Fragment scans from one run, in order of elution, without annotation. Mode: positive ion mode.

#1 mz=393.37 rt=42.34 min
375.4096:100 376.2910:28 357.3725:14 309.2986:11 337.3033:11 281.2561:10 295.2739:9 249.2634:9 239.2461:9 267.2854:9 347.3939:8 323.3436:8 253.2489:8 123.1322:8 207.1790:7 165.1783:7 179.1709:6 109.1247:5 263.2964:5 291.3622:5 193.1855:4 235.2894:4

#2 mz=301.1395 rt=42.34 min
301.1399:100 240.2318:2 245.0785:1 282.3160:1 118.8701:1 140.1444:1 166.9755:1 260.0137:1 101.9739:1

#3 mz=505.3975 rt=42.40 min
487.4684:100 449.3029:94 448.3188:22 469.4903:12 447.4944:10 445.4175:6 488.4359:5 392.4013:5 393.3102:5 137.1581:5 459.4379:5 389.4210:3 165.1956:3 363.4062:3 417.5105:3 349.3930:3 403.4742:2 177.2209:2 497.1641:2 309.3252:2 153.1708:2 179.1981:2

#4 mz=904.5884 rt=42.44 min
886.6050:100 645.5292:88 887.7490:70 817.5765:65 314.3076:54 874.4640:51 287.0424:45 868.7552:31 819.5801:25 846.6074:25 773.4348:23 621.0371:22 869.5806:20 533.5801:19 564.3227:19 283.0504:19 889.0531:18 843.6812:18 785.7105:17 644.4937:17 707.7576:17 629.5544:16

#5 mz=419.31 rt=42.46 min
275.1161:100 401.3769:97 149.0204:84 127.1142:50 363.2768:25 85.1012:21 293.1248:21 261.1678:19 289.1742:15 321.1291:9 247.1430:8 402.4070:7 279.1143:6 303.1938:6 335.3835:6 345.2295:5 151.1401:5 274.1272:5 165.1943:4 121.0815:4 233.1551:4 167.1192:4

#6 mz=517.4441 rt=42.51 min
405.3816:100 363.3698:16 502.4448:14 445.4545:5 406.1399:4 251.2194:2

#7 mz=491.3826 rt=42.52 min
473.4670:100 455.4841:13 433.4665:13 431.3857:9 435.3249:8 123.0877:8 446.3350:5 165.1943:5 445.4177:5 474.3825:4 379.4066:4 461.4643:4 463.4814:4 191.1631:4 434.5107:3 109.0985:3 482.9778:3 449.4677:3 415.4801:2 375.0828:2 389.3471:2 391.4258:2

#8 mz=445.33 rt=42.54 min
427.3562:100 139.1067:96 389.2135:93 429.0995:82 132.0931:72 307.1898:72 314.3692:72 289.1643:71 141.1720:58 333.3789:58 287.0257:43 305.2761:29 189.1402:14 149.0901:14 99.1091:12 277.2852:10 409.4188:10 428.4165:9 377.3914:9 193.0688:9 251.2404:6 399.4049:6

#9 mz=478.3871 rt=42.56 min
433.3335:100 460.4615:30 461.4624:9 404.4527:4 459.4771:4 423.3412:3 462.4815:3 242.2646:3 420.3672:3 419.3451:2 123.1356:2 422.3361:2 450.4522:1 109.1257:1 421.3108:1 434.4428:1

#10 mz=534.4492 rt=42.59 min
516.5106:100 517.3876:41 478.3480:15 474.5242:15 499.3975:13 476.5480:12 498.5850:12 479.3351:11 404.3803:9 477.4489:9 488.5337:8 339.3683:6 422.4738:6 432.8998:5 329.0852:5 306.2652:5 373.4324:5 502.4346:5 446.3827:4 448.1951:4 268.1368:4 504.6082:4

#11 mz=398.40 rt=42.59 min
380.3872:100 398.3987:74 146.0808:46 343.0719:26 368.3879:23 356.3509:18 383.2235:5 338.3759:5 286.3347:4 97.1004:4 298.3093:3 109.1009:3 350.3744:3 123.1167:3 326.3348:3 286.2232:2 285.3361:2 121.1020:2 154.9940:2 282.3168:2 298.3456:2 320.6599:2

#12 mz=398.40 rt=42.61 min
380.3957:100 381.3293:37 146.1346:28 299.1770:14 352.3557:13 368.4561:8 343.1445:8 342.2724:8 338.3624:5 286.3253:4 362.3082:4 199.1455:3 363.3840:3 227.1284:3 324.3754:2 369.3811:2 284.3150:2 367.4256:2 328.3839:2 339.4034:2 370.3755:2 351.3022:2

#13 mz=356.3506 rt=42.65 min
356.3546:100 326.3410:34 339.3251:12 338.3757:6 296.3306:4 308.3309:3 294.3148:3 300.3251:3 298.3469:2 100.1119:2 285.2979:2 97.1007:1 286.2992:1 328.3195:1 313.3280:1 95.0852:1 184.2059:1 286.0083:1 312.3288:1 102.0917:1

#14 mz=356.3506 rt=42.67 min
339.3636:100 338.3736:54 326.3993:45 300.3649:16 328.4038:6 294.3497:6 282.3240:5 311.3698:2 314.3194:2 171.2229:2 268.7916:2 320.2480:2 226.2281:1 259.2184:1 113.1027:1 267.7946:1 203.2192:1 315.2610:1 301.3130:1 213.1517:1 288.0569:1 89.8678:1

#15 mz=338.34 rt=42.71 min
321.3493:100 303.3058:51 268.2770:15 254.3099:15 240.2996:13 282.3112:11 198.2114:8 184.2116:7 212.1930:7 135.0564:4 302.3329:4 163.2007:3 281.3117:3 177.2159:3 191.2112:3 219.2078:2 152.1413:2 205.2355:2 139.1248:2 263.2768:2 283.2603:2 195.2218:2

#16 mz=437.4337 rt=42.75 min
419.4406:100 151.1639:27 401.4661:21 392.3983:17 381.2871:15 377.4374:10 137.1306:10 123.1261:10 165.1485:8 267.2565:8 293.3329:7 309.3792:7 191.2035:6 233.2111:6 179.1274:5 391.3283:5 420.4025:4 207.2429:4 321.3590:4 153.1692:3 351.3799:3 295.2816:3

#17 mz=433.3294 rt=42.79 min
275.0979:100 289.0967:96 141.1102:81 127.1143:65 148.9961:55 85.1174:44 293.1784:38 307.1868:31 99.1092:20 415.4834:19 195.1565:7 377.3224:5 335.3372:4 375.4152:4 349.3914:3 83.1053:3 363.3476:3 414.7834:3 167.0744:2 321.2342:2 287.7062:2 387.3357:2

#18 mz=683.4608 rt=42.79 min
370.4034:100 314.3406:37 300.3239:11 552.6417:9 357.7421:7 273.2585:7 157.2059:7 116.8530:7 517.9498:7 172.9184:6 98.8605:6 224.8308:6 195.2236:6 368.8053:6 136.8283:5

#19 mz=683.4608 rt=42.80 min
666.2480:100 370.4410:18 314.3821:8 309.3086:3 625.5363:3 627.5731:2 311.3079:2 623.5472:2 607.6470:2 664.9814:1 591.6065:1 637.7620:1 371.3649:1 609.4313:1

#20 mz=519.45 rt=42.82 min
407.3873:100 501.4938:73 406.3655:71 504.4805:19 365.3814:13 405.3422:11 364.4238:11 483.5112:9 447.5273:7 151.1992:7 363.4482:6 463.3703:5 502.2598:5 461.4770:4 408.0880:4 193.2447:3 251.1904:3 252.2774:3 445.4775:3 503.4619:2 137.1620:2 413.4330:2

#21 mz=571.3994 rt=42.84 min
553.4952:100 515.3508:77 554.4853:38 563.0970:36 552.5751:19 513.5046:17 459.1695:14 535.2972:11 508.5144:10 347.0729:8 536.5482:7 403.4319:7 457.4763:7 528.4700:6 309.1788:6 497.4327:5 441.1811:5 339.2951:5 487.3616:5 525.5009:5 511.5525:4 325.1274:4

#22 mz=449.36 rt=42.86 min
431.4571:100 309.2182:44 308.2359:36 141.1207:28 142.1674:20 291.2458:18 123.0863:16 290.2285:16 391.3341:14 307.3347:12 289.2401:11 99.1059:9 413.4273:9 109.1495:8 393.3153:7 165.1548:7 179.2177:6 95.0623:6 137.1014:5 167.1299:4 149.1098:4 392.3528:4

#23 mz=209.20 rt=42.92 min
191.0389:100 148.9740:84 167.0537:54 139.1604:6 121.0453:3 149.8697:3 181.2261:2 109.1293:2 123.1326:2 137.1753:1 135.1314:1 165.1288:1 173.2221:1 191.9036:1

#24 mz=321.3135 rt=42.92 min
321.3141:100 303.3041:26 97.1007:13 95.0851:11 109.1009:10 111.1165:9 123.1166:7 121.1009:7 135.1166:7 149.1322:5 163.1478:4 137.1323:4 125.1321:3 177.1634:3 191.1798:2 233.2260:2 151.1481:2 111.0802:2 107.0851:2 205.1942:2 219.2103:2 247.2408:2

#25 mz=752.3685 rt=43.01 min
734.5956:100 626.7058:97 184.0854:79 625.6907:75 717.8000:55 611.6945:43 735.6545:39 651.8148:32 689.5624:28 720.5095:26 716.9208:21 676.6174:20 633.3466:20 622.5198:19 692.8665:17 477.5673:16 706.3783:15 361.3261:15 681.5987:15 419.3583:14 693.6243:14 639.7579:14

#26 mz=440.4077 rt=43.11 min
340.3538:100 300.3099:20 283.3203:13 384.3991:9 423.4177:8 422.4152:4 340.9678:4

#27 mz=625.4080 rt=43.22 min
607.4249:100 533.3299:51 569.3040:39 517.3464:37 515.3029:31 339.2821:20 251.0497:13 341.1741:12 608.4539:10 411.2679:9 503.3084:7 568.4280:7 606.8099:7 513.3414:6 201.0019:6 269.2388:4 567.6661:4 387.1888:3 231.0712:3 393.2977:3 413.2608:3 551.4064:3

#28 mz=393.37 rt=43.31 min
393.3710:100 183.1376:56 137.1322:51 375.3611:50 123.1165:48 109.1008:41 151.1478:30 95.0850:30 111.1164:23 97.1007:23 165.1634:21 179.1791:19 165.1270:17 207.1737:15 113.0593:15 141.0908:14 357.3505:12 197.1532:12 221.1895:12 249.2209:12 137.0958:12 267.2313:12

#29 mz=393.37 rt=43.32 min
375.3826:100 309.2707:16 376.2890:16 281.2458:12 357.4015:12 295.3092:11 267.2437:11 323.3192:10 249.2571:9 253.2443:8 347.3799:8 165.1732:8 337.2653:8 183.1881:6 137.1201:6 291.2848:6 207.2095:6 225.1892:6 263.2656:6 109.0860:6 197.1233:5 151.1266:5

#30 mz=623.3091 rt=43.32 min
455.1967:100 511.2591:61 399.1344:42 322.0135:7 343.0717:7 567.3208:5 95.0849:5 109.1007:3 97.1007:2 123.1166:2 111.1165:1 227.1995:1 228.2036:1 323.1017:1

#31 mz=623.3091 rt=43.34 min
567.3302:100 606.3438:24 267.2563:15 511.2612:13 605.7199:11 321.9889:9 604.6079:2 565.5152:1 249.2392:1 577.5396:1

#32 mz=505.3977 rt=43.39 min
487.5917:100 449.3264:16 447.5476:14 459.5067:11 377.4185:8 445.4656:8 469.2937:5 393.4447:5 450.1169:4 347.3918:4 153.0088:4 193.1749:4 333.3127:4 349.4285:3 207.1956:3 281.0872:3 307.2632:3 461.4319:3 389.4710:3 135.1166:3 496.9832:2 488.4779:2

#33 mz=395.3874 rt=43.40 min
109.1007:100 395.3861:86 149.1319:63 123.1164:57 97.1006:44 151.1476:41 111.1163:39 125.0956:36 95.0850:35 137.1322:29 191.1787:26 121.1006:22 377.3759:18 135.1165:16 125.1320:16 107.0851:14 127.1114:13 163.1477:13 165.1633:11 167.1426:11 111.0798:10 177.1636:10

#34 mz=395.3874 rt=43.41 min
377.4167:100 359.4059:47 191.2253:21 149.1337:16 109.1245:13 123.1012:11 125.1357:11 111.1113:11 97.1319:10 339.2303:10 95.1079:9 177.1418:8 151.1372:7 378.3453:7 153.1936:6 337.3958:6 166.9840:6 137.1193:5 165.1169:5 163.1915:5 321.3338:4 193.2408:4

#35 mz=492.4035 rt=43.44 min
448.3850:100 475.4165:46 447.3889:14 437.3255:14 433.4348:4 476.3631:4 457.4676:3 169.1040:2 435.4810:2 138.1157:2 351.3087:1 391.3827:1 289.1418:1 377.2957:1

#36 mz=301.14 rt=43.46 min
283.2196:100 284.3082:69 245.1920:24 189.2129:23 264.8245:21 227.1114:16 242.0021:16 95.0618:15 175.1619:13 163.1360:12 135.0605:11 259.2794:10 203.0635:9 257.1225:8 123.1058:8 199.2570:7 149.1574:7 254.1678:7 277.1531:7 129.1021:7 223.2311:6 217.1835:6

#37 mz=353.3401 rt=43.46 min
335.3298:100 109.1007:40 97.1007:40 95.0850:33 111.1164:28 123.1166:27 149.1323:20 135.1166:16 137.1325:16 285.2785:14 317.3205:14 121.1005:13 125.1322:12 151.1476:12 125.0955:11 297.1479:10 163.1477:8 107.0847:7 265.1406:7 111.0803:7 191.1787:6 139.1109:5

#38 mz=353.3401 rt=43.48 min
335.2922:100 285.3569:56 317.3287:39 336.2498:12 295.2328:11 109.1450:10 297.2661:10 283.2109:8 97.0995:7 124.9374:7 309.3541:7 321.3911:6 149.1373:6 165.1464:5 265.1859:5 193.1740:5 123.1248:5 185.1726:5 269.3011:4 277.2848:4 153.1207:4 127.1679:4

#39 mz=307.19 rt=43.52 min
149.0231:100 251.0462:29 307.1863:6 123.1168:3 97.1010:2 109.1009:2 95.0850:2 289.2891:1 167.0350:1 111.1167:1 163.1473:1 121.1012:1 117.8759:1 212.8649:1 149.1326:1 145.1016:1 91.1188:1

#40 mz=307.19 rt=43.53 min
149.0383:100 167.0411:53 289.2511:29 141.1191:27 85.1106:26 71.0825:11 251.1465:11 249.1841:3 209.2354:2 271.1631:2 165.2056:2 191.2463:1 151.1577:1 153.1878:1

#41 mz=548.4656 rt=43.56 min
493.3078:100 530.4817:49 531.4554:22 513.5305:8 437.3760:6 488.4962:5 490.5211:5 210.2118:5 503.4418:4 270.3120:4 460.7033:4 211.1268:3 489.4958:3 348.3108:2 502.5416:2 520.4902:2 472.4708:2 436.4490:2 478.3887:2 539.8829:2 518.7018:1 533.6788:1

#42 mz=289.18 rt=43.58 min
271.1952:100 233.0808:60 229.2296:36 272.3178:31 177.1504:29 205.1972:26 149.1508:20 123.1557:18 187.1321:17 261.2675:16 149.8547:15 189.0615:13 111.0898:13 227.2742:12 215.1823:11 135.1622:11 173.1701:10 197.1849:10 137.8569:9 231.2918:8 113.0668:7 217.0760:7

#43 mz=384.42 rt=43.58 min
384.4186:100 212.2369:19 366.3736:10 323.3303:3 324.3615:2 299.1636:2 216.2315:2 338.3774:2 356.3825:1 268.2997:1 240.2681:1 354.3722:1 300.2899:1 367.3545:1 184.2055:1 300.3263:1 272.2946:1

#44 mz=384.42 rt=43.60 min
366.4138:100 367.3987:18 212.2429:13 323.3868:12 356.4034:11 299.1947:6 300.3236:4 338.3976:4 298.3083:3 352.3668:3 349.3799:2 254.2808:2 216.2658:1 327.2526:1 355.3660:1 310.2920:1 255.2754:1 155.1640:1

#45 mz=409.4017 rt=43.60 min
123.1165:100 109.1008:89 95.0851:62 137.1324:58 97.1006:53 111.1163:49 391.3924:44 149.1319:36 151.1477:35 163.1476:31 121.1008:30 135.1165:27 125.1324:24 392.4239:24 165.1629:23 99.0798:22 367.2263:18 125.0954:16 177.1635:16 139.1112:14 111.0802:13 113.0959:12

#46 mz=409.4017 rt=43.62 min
391.4155:100 392.4381:17 373.3690:13 123.1380:8 137.1088:5 335.3961:5 367.3452:5 109.1299:4 205.1748:4 125.1593:4 255.2575:3 351.4190:3 149.1938:3 165.1946:3 139.1119:3 349.4220:3 153.1353:2 167.1571:2 181.2039:2 293.3498:2 237.2843:2 307.3385:2

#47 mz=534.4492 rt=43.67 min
516.5209:100 517.4759:26 478.3682:11 498.6797:10 447.4024:10 476.7148:9 479.1512:8 499.4302:7 474.4987:5 445.8061:5 525.6921:5 518.5570:4 480.0031:4 404.3135:4 477.5048:3 412.3873:3 483.4821:3 492.2740:3 444.5266:3 448.4713:3 279.2547:3 151.1828:3

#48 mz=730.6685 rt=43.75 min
184.0728:100 730.6587:16 284.3283:14 207.9963:10 185.0772:6 260.7759:5 663.3766:5 381.7511:5 178.7888:5 143.1290:5 681.6345:4 300.8455:4 441.9783:4 149.9784:4 615.3780:4 374.4040:4 171.9947:4 539.2724:4 177.1813:4 97.8699:3

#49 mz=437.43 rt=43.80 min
419.4781:100 392.4140:19 401.4612:16 151.1693:12 109.0863:12 377.3801:11 123.1087:10 137.1136:10 393.4510:8 193.1902:7 125.0987:6 165.1474:6 381.4025:6 267.2724:6 95.1191:5 191.2195:5 335.3241:5 309.3402:5 111.1087:5 293.2869:4 153.1337:4 420.4103:3

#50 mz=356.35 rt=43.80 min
326.3412:100 338.3426:31 338.3683:22 294.3152:19 339.3251:16 300.3236:12 308.3302:7 328.3202:7 97.1009:5 296.3313:4 321.3121:3 268.0020:3 227.8561:2 117.1095:2

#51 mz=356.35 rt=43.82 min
339.3467:100 338.4039:51 326.3561:39 300.2931:9 310.3593:4 327.7692:3 301.1830:2 348.3591:2 286.3507:2 268.1085:2 296.3114:2 282.3478:2 329.2103:2 311.1750:2 321.3801:2 123.0955:2 326.9767:1 340.1748:1 210.0347:1 199.2536:1 99.1338:1

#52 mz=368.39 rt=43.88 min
350.3602:100 312.1910:53 270.2509:51 284.3537:35 310.3850:30 353.2714:27 340.3313:25 324.3704:23 351.3022:16 311.2011:13 256.2884:11 300.3430:9 326.4064:9 308.3681:8 313.3152:6 268.7366:6 354.2917:5 296.3261:5 298.3541:4 285.2613:4 102.0721:4 322.3967:4

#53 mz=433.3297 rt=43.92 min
289.1097:100 275.0967:95 141.1079:69 127.0926:65 149.0309:42 307.2780:26 293.1707:22 415.4474:19 99.1273:16 195.0726:7 375.3700:4 321.2553:3 167.0388:3 416.3889:2 181.1389:2 377.3904:2 397.4673:2 205.0936:2 391.3503:2 286.8299:1 247.2913:1 177.1395:1

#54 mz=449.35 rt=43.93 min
141.1320:100 431.4258:69 291.1595:66 142.1301:65 309.2015:63 290.1639:62 308.2129:49 85.1220:44 289.2578:29 99.0963:25 86.1076:21 307.2565:17 100.1375:15 123.1212:12 413.4773:9 151.0867:8 430.7486:6 149.0385:6 393.3791:5 109.1494:5 167.1304:4 84.1123:4

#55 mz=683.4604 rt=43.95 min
370.3796:100 666.4078:63 665.5284:57 627.3841:29 623.5898:20 625.4427:19 551.4865:17 311.2914:15 571.4121:13 647.8301:12 664.6754:12 399.2527:12 429.1154:12 674.6096:11 581.6058:10 413.2619:10 255.1436:10 325.1503:10 609.2837:10 477.4809:10 637.6257:10 400.4310:10

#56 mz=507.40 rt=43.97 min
489.4583:100 471.4455:10 451.2982:8 461.3317:8 447.4768:7 448.4395:5 419.3852:4 490.4626:3 335.3784:3 449.4395:2 379.4294:2 475.4202:2 183.1708:2 151.1625:2 109.0848:2 319.3312:2 498.3027:2 462.4200:2 499.0611:2 125.1542:1 351.3110:1 181.0724:1

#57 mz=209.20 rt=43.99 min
191.0676:100 149.0460:87 167.0653:57 182.1843:7 153.1341:5 151.1589:2 168.0229:1

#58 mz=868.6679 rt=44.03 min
255.2313:100 227.2000:95 283.2625:3 199.1689:3 184.0727:1 207.9980:1

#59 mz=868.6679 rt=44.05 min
255.2083:100 227.1831:73 851.7717:6 850.8189:5 683.6584:5 283.2444:5 359.1948:3 387.4001:3 299.2547:3 834.7111:2 271.2483:2 311.3116:2 199.2241:1 661.6430:1 809.6749:1

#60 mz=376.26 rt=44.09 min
358.3020:100 359.2620:77 293.2406:54 302.3075:31 357.6558:27 294.3167:27 157.0983:20 271.1778:16 299.2700:16 316.3200:14 113.0952:13 340.1046:13 345.4201:12 207.2091:12 125.0120:11 248.7367:11 210.2617:11 320.6524:10 99.0449:10 246.1653:10 155.1401:9 265.2072:9

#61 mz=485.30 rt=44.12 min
468.5511:100 467.4809:72 429.2713:27 466.5112:26 449.5262:11 229.1442:8 359.3159:8 443.3755:8 233.2609:7 425.3874:7 427.4925:6 384.4427:5 397.4359:5 432.4698:5 203.1060:5 201.2261:5 231.1573:5 279.3468:5 415.4100:5 380.3671:5 148.9911:4 205.2582:4

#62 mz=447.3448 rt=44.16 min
141.1276:100 289.0899:93 307.1623:54 85.1195:34 149.0291:5 167.1333:2 286.8503:1

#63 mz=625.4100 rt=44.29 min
91.0537:100 105.0331:17 513.2670:13 111.0437:7 512.2622:7 569.3300:6 171.0802:5 201.0907:4 457.2042:4 173.0954:3 105.0694:3 456.2015:3 339.2881:3 251.0909:3 95.0486:3 129.0546:3 215.0700:3 331.1295:2 387.1928:2 95.0850:2 568.3271:2 129.0694:1

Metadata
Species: Homo sapiens
Mass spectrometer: LTQ Orbitrap Velos
Preparation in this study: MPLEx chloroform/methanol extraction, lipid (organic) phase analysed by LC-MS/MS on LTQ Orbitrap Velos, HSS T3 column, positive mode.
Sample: method: lipidomics, positive mode, HSS T3 column, LTQ Orbitrap Velos; material: primary human microvascular endothelial cells; extract: MPLEx chloroform phase (lipids); time: 48 h; treatment: icMERS-CoV infection
Dataset: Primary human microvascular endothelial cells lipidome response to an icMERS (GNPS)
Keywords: omics, lipidomics, MERS-CoV
